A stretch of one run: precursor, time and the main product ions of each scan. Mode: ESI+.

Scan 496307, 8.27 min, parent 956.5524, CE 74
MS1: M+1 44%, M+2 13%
104.1057,999
637.0290,939
391.6758,922
944.2842,852
540.1122,524
545.2722,324
698.9993,232
473.1498,159

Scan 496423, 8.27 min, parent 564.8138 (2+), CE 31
133.0842,999
111.0410,227
563.2406,120
155.0684,118
104.1056,117
177.1097,108
979.5198,104
305.1518,93
113.0579,84
226.0927,82
935.4891,78
393.1999,77
137.0572,77
199.0919,72
107.0549,61
481.2591,56
109.0263,55
195.1219,53
261.1261,52
129.0532,51
134.0839,51
533.2057,50
114.0623,49
349.1799,48
151.0930,47
173.0763,47
375.1921,46
205.0851,45

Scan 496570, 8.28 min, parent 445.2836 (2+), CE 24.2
133.0839,999
119.0835,287
102.0653,256
109.0631,151
124.0794,131
135.0812,126
443.2892,94
177.1093,89
131.0673,74
254.1944,68
111.0434,60
155.0952,58
209.1152,50
156.0712,44
233.1881,44
155.0672,43
123.0779,43
428.2697,42
127.1078,41
122.0640,41
155.5999,40

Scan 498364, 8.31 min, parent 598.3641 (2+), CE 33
133.0840,999
111.0423,491
151.0927,256
155.0684,244
177.1097,234
137.0574,227
199.0912,210
332.1706,199
195.1186,138
131.0686,137
287.1472,123
103.0742,123
331.1924,116
259.0822,109
481.2204,103
733.3627,94
119.0478,83
375.1853,81
134.0877,79
134.0556,79
423.3542,77
458.2191,76
192.0990,75
127.0706,72
335.2796,66
113.0564,61
120.0529,61
419.2723,57

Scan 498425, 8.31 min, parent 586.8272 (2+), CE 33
133.0836,999
177.1080,280
111.0413,279
137.0581,146
935.4858,132
151.0934,121
393.2039,120
155.0668,117
349.1753,107
979.5162,102
287.1443,88
113.0595,88
173.0755,80
375.1929,79
201.1084,78
199.0922,76
195.1185,69
437.2325,63
741.3745,62
131.0641,62
269.1256,55
283.1773,54
217.0977,53
327.1928,51
785.3959,46
243.1153,45
117.0910,45
261.1298,43

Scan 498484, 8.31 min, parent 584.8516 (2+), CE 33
133.0838,999
155.0676,259
111.0406,155
177.1081,141
113.0569,138
195.1175,110
243.1187,99
199.0929,79
135.0793,77
131.0682,65
119.0472,63
137.0544,60
157.0802,60
134.0865,52
244.1198,52
117.0886,45
239.1415,45
129.0535,44
178.1146,44
221.1320,44
117.0503,41
105.0643,41

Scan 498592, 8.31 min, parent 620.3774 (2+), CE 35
133.0841,999
111.0437,297
115.0545,217
532.2432,200
155.0686,177
363.1146,147
131.0450,145
137.0583,135
104.1021,131
166.1091,129
537.2108,124
393.1987,120
157.0842,119
109.0634,113
165.7321,113
269.1329,111
205.1049,107
125.0569,102
597.7930,87
741.3794,82
381.1178,76
419.2081,76
515.0363,75
223.9931,73
589.8171,70
202.1019,64
113.0571,62
618.2752,60

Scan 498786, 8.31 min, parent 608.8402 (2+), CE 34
133.0835,999
111.0421,309
113.0569,142
177.1096,131
115.0547,117
155.0710,114
195.1188,99
175.0938,88
137.0553,83
349.1759,75
283.1706,74
131.0688,70
157.0810,66
195.0614,60
243.1189,58
261.1243,56
586.2970,55
239.1436,54
287.1441,49
107.0681,49
481.2577,45
393.1987,43
199.0919,43
122.5655,40

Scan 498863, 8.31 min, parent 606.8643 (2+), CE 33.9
133.0838,999
177.1095,221
111.0420,215
155.0678,96
195.1189,84
113.0575,81
151.0926,80
131.0678,67
243.1169,64
102.0661,60
117.0878,57
125.0558,50
137.0570,43
199.0929,41
157.0793,41
239.1441,41

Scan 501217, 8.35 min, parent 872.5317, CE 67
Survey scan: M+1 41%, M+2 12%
137.0501,999
461.1964,890
277.0877,727
146.9802,612
233.0643,612
159.0624,540
872.5447,518
356.1539,489
485.1872,486
203.0048,455
571.0067,408
300.0604,404
760.2338,357
203.1032,271
514.2856,230
847.4517,221
524.2481,187
572.6827,107
673.1753,86

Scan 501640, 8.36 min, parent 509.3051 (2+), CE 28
133.0841,999
177.1077,375
111.0418,317
155.0674,254
113.0582,235
102.0651,193
131.0682,192
122.0628,180
129.0511,151
283.1708,131
507.3200,103
125.0561,95
117.0889,94
184.0672,85
134.0892,85
132.0738,84
173.0761,80
175.0925,79
109.0245,70
340.7578,69
101.0548,69
219.1172,68
539.2214,63
144.0749,59
329.2056,54
181.0782,52
507.2693,50
104.1036,49

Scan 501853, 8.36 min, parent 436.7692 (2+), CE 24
133.0837,999
435.2166,508
102.0657,408
119.0829,368
123.1136,366
184.1695,347
271.0559,324
277.0644,308
152.5591,287
140.9015,280
138.9977,278
227.1950,271
358.1986,252
177.1074,230
202.1021,226
199.1471,221
100.0489,221
314.2134,202
102.5657,194
127.1118,194
128.0676,194
175.0920,193
198.1337,190
151.1085,189
309.1839,188
169.0800,188
109.0954,187
301.2020,183

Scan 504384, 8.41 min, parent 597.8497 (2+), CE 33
133.0835,999
177.1083,180
114.0667,146
131.0673,133
155.0953,115
113.0557,109
413.5288,98
239.1434,88
243.1161,82
109.0635,81
375.1926,78
137.0583,65
192.0987,61
181.0451,60
107.0686,59
199.0920,54
103.0353,47
195.1326,45
152.0947,45
242.1152,42
169.0845,41

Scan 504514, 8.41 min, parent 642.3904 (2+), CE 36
133.0827,999
611.8156,338
111.0424,325
611.3116,267
177.1072,202
539.0535,194
130.0633,178
233.0774,171
153.0540,149
500.2364,148
420.1000,132
459.2696,129
321.1192,128
115.0386,117
277.0923,103
117.0880,102
454.2003,94
188.0866,93
371.2159,87
325.1159,85
164.0016,84
287.1417,81
287.1181,79
131.0666,77
565.1846,77
608.2880,77
463.2929,73
202.1027,72

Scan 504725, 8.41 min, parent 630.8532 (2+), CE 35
133.0837,999
111.0405,232
177.1093,203
137.0577,91
115.0543,82
437.2274,66
155.0686,65
195.1180,65
113.0571,62
199.0913,61
109.0618,57
239.1445,55
131.0678,54
287.1437,54
393.2058,48
979.5122,46
175.0911,43
121.0616,43
179.0638,42

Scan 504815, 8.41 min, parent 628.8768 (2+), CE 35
133.0841,999
111.0409,134
177.1095,117
155.0687,86
113.0579,81
283.1727,73
131.0672,67
125.0571,52
137.0563,48
175.0935,45
195.1185,45

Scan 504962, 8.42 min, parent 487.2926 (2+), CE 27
133.0832,999
155.0670,362
111.0414,309
122.0626,281
102.0902,212
175.0922,206
129.0522,160
371.2184,158
102.0654,137
119.0823,114
177.1081,96
144.0739,95
127.0708,95
291.2169,92
132.0652,87
466.7270,86
429.1494,82
131.0666,81
115.0575,80
327.1956,80
186.6271,79
157.0909,76
124.9990,76
173.0798,73
485.7706,72
151.0908,72
184.0761,72
195.1180,71

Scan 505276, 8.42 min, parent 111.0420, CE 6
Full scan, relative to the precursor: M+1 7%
111.0419,999
111.0782,53
110.0550,5

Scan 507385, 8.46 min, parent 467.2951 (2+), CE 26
184.0701,999
104.1054,640
133.0833,328
102.0668,128
124.0783,105
450.2890,81
131.0675,72
177.1081,68
227.1955,44
465.3022,42

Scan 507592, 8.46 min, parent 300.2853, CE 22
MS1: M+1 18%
188.1609,999
300.2849,797
282.2724,385
143.0816,110
284.2895,88
123.1211,69
189.1616,59
156.1694,59
180.0853,52
283.2777,48
259.1993,46
123.0437,45
242.1348,43
211.0853,43
132.0856,41

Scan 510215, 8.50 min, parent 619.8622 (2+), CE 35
133.0832,999
111.0401,260
113.0569,255
155.0653,210
345.1009,192
175.0928,151
177.1073,147
279.1407,139
104.1045,136
206.1112,134
225.1051,127
151.0914,117
243.1183,117
149.0563,113
221.1360,100
385.2150,82
311.1402,80
122.0608,73
181.0779,70
131.0626,68
195.1210,64
482.1153,61
478.1173,59
153.0510,58
415.2334,57
151.0105,56
500.2071,56
483.2487,54

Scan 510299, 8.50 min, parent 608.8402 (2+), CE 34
133.0837,999
111.0417,235
177.1091,184
979.5098,119
155.0674,112
113.0566,78
131.0683,77
195.1197,71
239.1449,60
195.0607,57
104.1061,53
393.2066,53
112.0453,53
107.0666,48
178.1117,47
305.1502,46
199.0928,44
243.1209,41
129.0480,41

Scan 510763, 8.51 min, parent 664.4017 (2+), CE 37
133.0837,999
111.0405,382
131.0667,313
484.1684,306
224.0927,249
244.1362,244
113.0567,222
609.2939,222
608.8111,220
586.2899,213
633.3273,210
169.0438,207
138.0591,203
394.2000,202
893.4667,194
634.3331,181
291.1097,173
115.0574,168
173.0789,165
391.1785,148
153.0884,147
102.0866,143
277.9809,142
104.1024,135
463.2630,132
626.2764,126
335.1138,120
485.2407,118

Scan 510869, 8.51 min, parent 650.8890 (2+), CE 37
133.0838,999
177.1084,150
115.0542,130
111.0421,118
131.0676,105
113.0573,103
283.1677,85
239.1460,68
127.0735,64
199.0930,59
137.0584,56
159.0788,54
195.1182,53
157.0839,52
155.0681,52
135.0764,49
117.0509,49
153.0501,45
125.0574,40

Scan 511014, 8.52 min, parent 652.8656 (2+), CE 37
133.0835,999
111.0420,270
177.1081,235
134.0874,157
115.0555,117
137.0566,112
349.1772,79
155.0684,78
131.0692,70
261.1250,56
239.1446,52
107.0682,51
375.1877,51
393.2043,50
195.1185,49
102.0659,47
243.1199,46
437.2314,43
305.1503,43
159.0798,42

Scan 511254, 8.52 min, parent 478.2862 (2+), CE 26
337.2682,999
124.9979,298
433.2242,223
133.0834,166
338.2710,159
109.0976,148
184.0698,145
476.3068,142
417.2314,119
313.2693,116
437.2930,112
478.2892,100
193.1220,90
177.1097,90
306.2707,85
163.1467,84
111.1134,79
304.2572,79
107.0823,75
476.2242,74
145.9940,74
198.0517,73
155.0110,62
148.1171,61
141.0910,59
123.1155,58
133.1058,57
249.1779,56

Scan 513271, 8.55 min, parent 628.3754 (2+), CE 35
133.0832,999
113.0600,225
111.0428,214
131.0668,184
243.1148,127
134.0831,87
177.1094,79
137.0568,76
287.1417,72
121.0623,67
513.1280,55
551.3149,48
155.0772,46
109.0240,45
239.1396,41

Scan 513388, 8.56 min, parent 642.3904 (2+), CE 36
133.0829,999
111.0430,443
155.0646,196
114.0481,169
119.0653,157
221.1316,149
234.0687,148
165.0866,147
151.0904,144
170.0737,141
100.0486,132
177.1071,113
239.1436,112
109.0618,107
133.0540,91
179.1188,87
920.7912,86
175.0921,86
235.1105,77
119.0473,69
113.0564,66
375.1921,63
544.2559,55
538.2126,55
409.1811,53
296.1042,41

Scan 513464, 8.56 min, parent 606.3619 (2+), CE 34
133.0827,999
155.0663,366
113.0569,253
177.1074,245
111.0403,219
117.0540,154
195.1215,142
131.0663,128
134.0913,127
157.1003,119
119.0398,115
239.1434,108
201.1127,102
175.0900,100
103.0353,98
127.0707,97
410.2208,96
305.1496,94
137.0574,91
243.1182,89
165.1022,86
135.1001,78
691.9458,76
222.9631,75
103.0747,67
100.0494,65
621.8134,65
155.0854,62

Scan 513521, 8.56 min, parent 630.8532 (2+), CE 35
133.0835,999
111.0422,311
177.1081,290
155.0655,180
195.1179,175
125.0578,163
393.2015,97
131.0668,93
134.0869,91
287.1428,81
151.0915,77
217.0977,73
115.0529,72
437.2294,72
243.1179,71
113.0607,70
199.0895,69
109.0611,54
129.0506,51
124.5801,47
349.1714,45
481.2520,44
331.1667,43
239.1427,43

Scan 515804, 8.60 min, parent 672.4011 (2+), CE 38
133.0839,999
131.0669,226
137.0554,174
177.1071,164
113.0570,124
119.0472,116
254.9390,114
111.0399,112
195.1199,100
135.0972,91
114.0594,89
104.1124,86
115.0541,69
155.0685,62
309.1779,62
391.1917,59
127.0746,58
199.1640,55
259.0760,55
245.1261,55
105.0698,50
109.0264,48
327.1927,44
175.0920,40

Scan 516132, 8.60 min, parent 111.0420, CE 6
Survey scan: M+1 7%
111.0417,999
111.0773,54

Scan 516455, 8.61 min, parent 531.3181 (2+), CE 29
133.0839,999
104.1052,337
113.0599,212
122.0616,179
107.0658,167
137.0555,146
134.0874,132
173.0777,122
111.0429,117
184.0709,111
121.0650,105
349.1823,105
165.0828,101
166.0916,95
146.9760,93
293.1569,90
177.1077,87
407.1598,86
206.1558,81
240.0921,81
466.2362,76
283.1661,75
110.0650,72
289.1576,70
406.0293,65
209.1129,64
148.5314,63
203.0040,63

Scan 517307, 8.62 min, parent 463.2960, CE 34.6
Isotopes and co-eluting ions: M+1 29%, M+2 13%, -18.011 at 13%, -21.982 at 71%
463.2955,999
119.0836,710
107.0846,349
111.0411,308
120.0876,284
136.0833,245
135.0767,182
215.0858,147
145.0138,84
156.0731,79
226.2472,75
108.0845,69
233.0605,65
189.0402,63
112.0466,62
115.0566,62
199.0882,57
195.0987,56
186.0854,54
118.0729,48
331.0964,47
107.0477,47
377.1848,46
370.1833,46
109.0926,41
133.0841,41
189.1611,40
261.0763,39

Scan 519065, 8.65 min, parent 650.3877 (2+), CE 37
133.0833,999
137.0562,306
239.1431,238
177.1082,229
111.0430,152
283.1676,139
195.1195,130
287.1420,127
117.0497,115
151.0914,113
135.5718,113
215.0518,100
155.0778,95
113.0564,78
617.3754,67
153.0497,63
117.0873,58
279.1371,57
163.0707,56
173.0794,55
345.1780,53
199.0930,52
121.0664,44

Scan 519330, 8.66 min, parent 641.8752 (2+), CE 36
133.0834,999
104.1024,199
137.0573,194
102.0903,193
287.1418,183
393.2263,143
117.0535,124
111.0427,121
922.3140,117
135.1001,104
151.0941,94
484.2439,88
119.0456,87
117.0800,85
133.1042,83
177.1077,82
199.0892,76
225.0268,71
168.0671,59
475.2095,53
126.0541,51
181.0839,51
244.0955,49
375.1988,48
175.1137,40

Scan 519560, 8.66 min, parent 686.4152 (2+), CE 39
133.0857,999
531.2409,354
177.1081,315
655.8365,261
155.0663,259
630.3621,224
566.2648,215
181.0791,208
159.0977,204
111.0397,199
175.0987,194
105.0682,175
123.0799,173
137.0619,172
437.2257,169
178.1184,158
393.2056,157
107.0687,144
656.8485,136
547.0958,123
157.0622,113
261.1261,111
655.9117,101
585.3092,100
742.3979,97
331.1722,92
620.3550,79
335.2535,79

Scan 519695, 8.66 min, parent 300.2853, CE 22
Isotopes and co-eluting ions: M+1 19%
300.2859,999
188.1609,902
282.2726,124
189.1625,85
283.2741,75
133.0959,68
136.0900,63
239.1648,52
245.1531,52
296.0512,47
142.1565,44

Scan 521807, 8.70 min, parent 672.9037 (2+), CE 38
133.0828,999
177.1084,122
243.1183,118
111.0438,112
155.0682,97
131.0672,96
113.0578,77
283.1694,70
221.1309,49
175.0994,45
137.0573,44
239.1468,42
199.0944,42

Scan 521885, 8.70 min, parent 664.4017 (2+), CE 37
133.0835,999
113.0568,288
111.0406,231
327.1961,185
139.0721,153
109.0631,112
104.1021,108
137.0616,106
155.0652,104
125.0563,99
195.1180,85
487.2837,83
134.0901,82
121.0790,78
157.0786,69
177.1070,66
103.0377,66
341.2051,60
109.0263,57
619.2888,56
987.5214,55
483.2358,52
455.2244,52
371.2159,50
341.3131,45
459.2614,40

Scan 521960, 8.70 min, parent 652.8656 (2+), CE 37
133.0835,999
111.0415,196
177.1080,159
155.0668,154
113.0585,136
134.0863,135
137.0560,117
239.1446,96
199.0907,83
151.0915,83
131.0646,67
175.0917,61
349.1771,61
157.0820,59
243.1151,59
437.2281,52
393.2020,50
173.0740,45
697.3432,41

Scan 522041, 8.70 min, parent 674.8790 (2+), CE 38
133.0840,999
177.1078,254
111.0425,248
131.0675,112
155.0669,112
199.0931,103
113.0578,99
134.0879,98
137.0575,89
283.1719,75
125.0572,74
127.0723,71
117.0893,65
119.0458,65
437.2277,57
393.1985,57
115.0541,55
239.1431,42
139.0712,42
129.0533,40

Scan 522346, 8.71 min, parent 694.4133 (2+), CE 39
133.0838,999
111.0410,334
177.1093,309
113.0594,288
115.0521,230
137.0558,230
155.0665,195
125.0543,107
366.1338,105
160.0738,98
109.0564,93
195.1162,91
604.7716,89
482.3224,87
277.2143,85
545.0770,72
652.3221,72
121.5544,69
103.0335,68
662.3224,66
243.1255,64
131.0709,64
529.1656,63
101.0554,63
153.0500,62
107.0447,61
114.0618,61
221.0014,57

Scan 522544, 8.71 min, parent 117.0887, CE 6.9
102.0549,999

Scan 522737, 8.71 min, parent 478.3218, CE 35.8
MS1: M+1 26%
163.0130,999
124.9972,364
166.0570,320
181.0234,260
478.3223,176
306.2694,158
419.2452,134
214.1339,134
115.0022,129
184.0711,128
120.9624,114
121.0989,111
420.2498,104
119.0893,96
123.1145,86
337.2653,81
201.1574,75
133.0837,72
283.2542,71
321.1149,71
167.0616,70
284.2573,69
459.2038,67
111.1140,66
106.9858,60
175.0459,54
303.1996,54
151.1089,52

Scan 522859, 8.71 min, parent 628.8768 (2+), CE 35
133.0832,999
104.1031,256
111.0414,212
177.1093,195
199.0929,124
137.0574,90
227.1955,90
151.0921,86
153.0533,72
155.0681,70
134.0860,68
139.0717,57
127.0392,51
286.1218,50
239.1380,50
113.0591,46
265.1596,46
130.0559,41
582.2738,40

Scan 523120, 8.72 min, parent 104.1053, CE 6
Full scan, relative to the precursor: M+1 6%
104.1042,999
103.0494,27

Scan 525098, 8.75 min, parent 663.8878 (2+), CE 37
133.0830,999
113.0564,317
177.1075,287
597.2654,214
155.0687,169
111.0477,162
131.0672,144
107.0452,142
115.0469,133
243.1185,125
661.3906,123
104.1058,120
767.3675,103
137.0544,85
135.1001,82
153.0500,77
335.0926,74
415.2546,59
112.0724,59
161.1110,52

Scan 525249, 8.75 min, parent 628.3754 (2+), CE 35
133.0833,999
104.1044,656
177.1078,381
113.0607,278
203.0051,153
195.1234,151
131.0666,143
103.0343,133
420.6294,128
111.0435,122
146.9804,119
529.6667,118
287.1417,109
192.0171,95
199.0930,92
148.6069,90
175.0909,88
135.0516,88
509.2533,86
570.2497,84
239.1275,81
275.1388,80
181.0792,76
415.2458,68
626.3549,65
125.0568,64
262.0805,62
245.1448,58

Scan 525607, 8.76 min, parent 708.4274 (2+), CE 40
133.0839,999
113.0575,381
111.0423,238
137.0542,229
643.2975,201
102.0547,185
205.1183,168
109.0557,153
131.0666,153
229.0675,152
134.0826,147
555.2759,142
177.1070,140
127.0360,139
413.1556,130
163.0707,126
123.0746,118
274.2245,118
114.0622,116
175.1004,114
706.3597,108
351.1042,107
503.1632,99
199.0909,99
589.7833,92
304.1555,83
238.1077,80
104.1021,78

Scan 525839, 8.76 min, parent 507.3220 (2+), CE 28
507.3219,999
104.1042,200
184.0733,53
171.0605,36
163.0136,30
146.9774,27
155.0639,22
142.0574,22
293.2375,22
103.0738,17
350.1913,16
215.0747,16
381.1807,15
300.2553,14
124.9954,14
109.0236,14
344.9941,14
235.0677,13
105.0644,13
229.1888,13
105.1075,13
136.9276,12
115.0350,12
181.0272,11
287.1430,11
133.0820,11
243.1127,11
480.1560,11

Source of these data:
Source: Homo sapiens
Acquired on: Agilent 6550 QTOF
Material: follicular fluid
Method: RPLC positive mode
Clinical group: unexplained infertility
This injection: fertility status: UI; sample source: Follicular fluid
Study: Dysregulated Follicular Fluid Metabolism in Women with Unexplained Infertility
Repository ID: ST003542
